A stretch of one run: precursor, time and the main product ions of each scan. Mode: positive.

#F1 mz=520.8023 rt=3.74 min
127.086 100
129.102 39
155.081 93
169.133 47
197.127 52
217.081 38
248.160 35
284.160 28
330.164 44
413.202 49

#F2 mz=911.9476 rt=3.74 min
227.065 25
245.076 24
260.194 22
316.113 100
317.117 20
369.141 20
387.149 78
388.155 26
486.217 24
911.949 46

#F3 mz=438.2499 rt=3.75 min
110.070 100
129.102 72
171.112 36
171.148 73
186.086 52
209.102 52
228.134 54
257.124 34
266.160 56
310.174 34

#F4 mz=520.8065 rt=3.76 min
127.087 100
155.082 98
169.134 76
197.130 35
217.083 44
248.162 33
284.163 37
330.167 38
413.205 65
498.292 22

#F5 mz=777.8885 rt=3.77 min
133.062 26
187.071 28
227.069 52
228.069 19
244.095 19
245.078 39
258.110 18
288.122 21
316.117 100
387.152 30

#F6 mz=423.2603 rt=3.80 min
129.102 38
145.061 27
147.113 46
157.134 24
173.129 76
185.129 26
201.124 100
260.198 38
272.161 72
343.199 24

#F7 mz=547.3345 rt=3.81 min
102.054 40
120.083 27
129.102 68
133.086 100
136.076 79
177.112 44
183.146 30
185.094 29
201.122 27
213.087 28

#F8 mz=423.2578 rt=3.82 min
129.102 42
130.085 40
145.060 31
147.111 51
157.133 26
173.128 100
185.128 31
201.123 92
272.159 68
331.231 26

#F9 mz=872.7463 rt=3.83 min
129.102 50
181.096 54
183.147 41
200.102 71
209.087 46
242.150 77
294.181 46
339.204 100
450.233 70
631.315 78

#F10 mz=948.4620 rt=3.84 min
227.065 44
245.076 30
258.108 11
288.118 20
301.149 17
316.113 100
317.114 15
387.151 76
388.154 18
486.220 11

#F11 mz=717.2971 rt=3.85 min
120.079 100
129.102 23
175.118 22
176.106 40
217.080 35
221.127 53
226.119 24
245.077 25
249.123 28
713.288 41

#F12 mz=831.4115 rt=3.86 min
129.103 30
143.116 17
171.110 20
227.065 27
232.139 16
240.138 16
245.076 45
316.113 100
316.145 16
387.148 45

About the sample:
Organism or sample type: Homo sapiens
MS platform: maXis
Sample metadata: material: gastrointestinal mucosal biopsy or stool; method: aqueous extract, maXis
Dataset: Human dataset
Keywords: Human, Gastrointestinal tract
Accession: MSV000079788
